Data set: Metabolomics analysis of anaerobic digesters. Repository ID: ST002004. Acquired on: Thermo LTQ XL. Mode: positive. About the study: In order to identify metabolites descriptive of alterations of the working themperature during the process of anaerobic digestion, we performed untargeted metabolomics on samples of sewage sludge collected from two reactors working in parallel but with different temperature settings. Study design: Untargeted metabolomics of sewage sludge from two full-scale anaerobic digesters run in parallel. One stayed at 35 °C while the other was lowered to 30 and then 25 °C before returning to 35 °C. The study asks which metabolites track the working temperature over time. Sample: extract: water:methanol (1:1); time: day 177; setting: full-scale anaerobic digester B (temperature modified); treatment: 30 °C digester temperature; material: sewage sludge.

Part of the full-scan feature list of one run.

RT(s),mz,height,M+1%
4,79.989,6.9e5,-
6,79.989,6.9e5,-
14,79.989,6.5e5,1
14,64.015,4.5e5,-
15,79.989,6.6e5,1
18,64.015,4.6e5,-
19,79.989,7.5e5,-
20,64.015,5.4e5,-
23,79.989,6.7e5,-
27,79.989,6.8e5,-
30,79.989,7.2e5,-
32,79.989,7.0e5,-
32,64.015,4.5e5,-
38,64.015,5.6e5,-
41,404.206,5.3e5,17
41,387.180,5.0e5,15
48,251.185,4.6e5,8
49,59.060,5.5e5,-
50,272.258,9.5e5,11
50,164.110,4.9e5,5
51,290.268,1.9e6,10
52,59.060,8.8e5,2
52,164.110,7.1e5,3
61,274.273,2.5e6,13
144,137.045,6.6e5,-
150,137.045,9.7e5,-
154,137.045,1.3e6,3
158,137.045,1.5e6,-
160,136.061,6.3e5,-
161,252.109,5.3e6,10
164,136.061,6.8e5,3
166,137.045,2.1e6,-
169,137.045,2.1e6,-
170,136.061,7.0e5,-
174,136.061,6.9e5,-
175,268.104,3.5e6,9
178,137.045,2.9e6,-
182,79.989,4.4e5,-
183,137.045,3.6e6,-
188,79.989,4.5e5,-
189,137.045,3.7e6,-
192,136.061,8.3e5,-
197,136.061,8.3e5,-
201,136.061,9.1e5,-
201,79.989,4.8e5,-
204,137.045,3.7e6,-
208,136.062,9.1e5,-
209,137.045,3.7e6,4
211,136.061,1.0e6,-
213,79.989,4.7e5,-
214,137.045,3.4e6,-
218,136.061,1.1e6,3
219,79.989,4.9e5,-
225,136.061,1.2e6,-
225,79.989,5.1e5,-
226,137.045,3.1e6,-
233,137.045,3.0e6,-
233,136.061,1.2e6,-
235,79.989,5.4e5,-
237,137.045,3.0e6,4
240,136.061,1.1e6,-
242,137.045,2.6e6,-
246,136.061,9.5e5,-
246,79.989,5.4e5,-
249,79.989,5.0e5,-
250,137.045,2.7e6,-
251,136.061,7.2e5,-
253,137.045,2.3e6,-
255,136.061,5.3e5,-
258,79.989,5.8e5,-
265,64.015,4.6e5,-
268,79.989,6.3e5,-
274,137.045,2.0e6,-
274,79.989,6.7e5,-
280,79.989,4.7e5,-
281,79.989,5.4e5,-
283,79.989,5.6e5,-
287,137.045,1.7e6,-
287,79.989,6.0e5,-
290,137.045,1.9e6,-
290,269.088,8.7e5,-
292,79.989,6.5e5,-
294,79.989,5.0e5,-
296,137.045,1.8e6,-
296,64.015,4.9e5,-
297,79.989,7.0e5,-
299,137.045,1.7e6,-
305,79.989,7.1e5,-
306,64.015,5.4e5,-
307,137.045,1.0e6,-
311,64.015,5.7e5,-
316,79.989,7.7e5,-
323,79.989,8.6e5,-
325,64.015,6.4e5,-
325,137.045,5.5e5,-
326,79.989,9.8e5,-
333,64.015,5.8e5,-
334,79.989,9.9e5,-
335,64.015,7.1e5,-
337,79.989,8.0e5,1
339,164.110,4.7e5,-
341,64.015,7.2e5,-
342,112.050,1.2e6,-
344,112.050,1.6e6,-
344,79.989,1.1e6,-
345,64.015,7.3e5,-
346,112.050,1.7e6,-
348,286.113,2.0e6,-
349,112.050,2.1e6,-
350,79.989,9.8e5,1
350,164.110,6.5e5,-
350,59.060,4.8e5,-
351,112.050,2.4e6,-
351,64.015,6.4e5,-
351,152.056,4.4e5,-
356,112.050,2.9e6,2
356,164.110,8.6e5,-
356,64.015,6.8e5,-
357,79.989,1.1e6,1
359,274.274,2.1e6,11
359,64.015,7.5e5,-
359,59.060,6.2e5,-
359,112.050,2.8e6,-
359,228.097,1.3e6,-
363,152.056,8.0e5,-
367,164.110,9.6e5,-
367,152.056,8.2e5,3
368,59.060,6.5e5,-
368,79.989,6.0e5,-
369,455.188,8.7e5,-
382,475.325,5.4e6,18
382,453.343,2.3e6,15
382,491.298,8.4e5,18
382,152.056,7.6e5,-
390,59.060,6.5e5,2
393,164.110,1.4e6,3
394,59.060,6.3e5,-
395,290.268,1.7e6,12
396,59.060,5.9e5,-
404,274.273,1.8e7,17
412,101.070,4.4e5,-
413,59.060,7.2e5,-
414,318.300,9.3e5,12
416,164.110,1.8e6,-
416,59.060,8.4e5,1
419,244.263,4.9e5,8
420,59.060,8.7e5,1
421,164.110,2.2e6,-
423,101.071,8.2e5,-
425,59.060,8.8e5,-
428,230.247,3.4e6,15
431,101.070,1.1e6,-
435,59.060,9.6e5,-
437,164.110,2.6e6,-
439,101.070,1.1e6,-
440,59.060,1.0e6,-
446,701.492,2.1e6,29
447,359.232,3.4e6,34
447,679.510,1.6e6,32
447,101.070,9.9e5,-
448,59.060,9.8e5,-
450,101.070,1.3e6,-
453,59.060,1.0e6,-
457,164.110,3.9e6,-
459,59.060,1.2e6,-
462,164.110,4.4e6,-
463,101.070,1.4e6,-
463,59.060,1.3e6,-
463,123.091,5.2e5,-
466,59.060,1.4e6,2
467,101.070,1.4e6,2
469,164.110,4.7e6,-
469,123.091,6.8e5,-
471,101.070,1.6e6,2
471,59.060,1.1e6,-
474,123.091,1.0e6,-
476,164.110,4.5e6,-
476,59.060,1.4e6,-
478,101.071,1.5e6,-
480,59.060,1.2e6,-
481,123.091,1.8e6,-
483,101.070,1.5e6,-
483,59.060,1.4e6,1
485,59.060,1.5e6,1
486,101.071,1.5e6,-
489,123.091,2.2e6,4
489,79.989,4.5e5,-
490,59.060,1.4e6,-
492,123.091,1.7e6,-
492,101.071,1.2e6,1
497,123.091,1.3e6,-
499,59.060,1.7e6,-
499,101.070,8.2e5,-
500,164.110,5.4e6,5
500,123.091,2.0e6,-
502,59.060,1.5e6,-
503,59.060,1.7e6,-
504,123.091,2.0e6,-
509,123.091,2.0e6,-
509,164.110,4.9e6,-
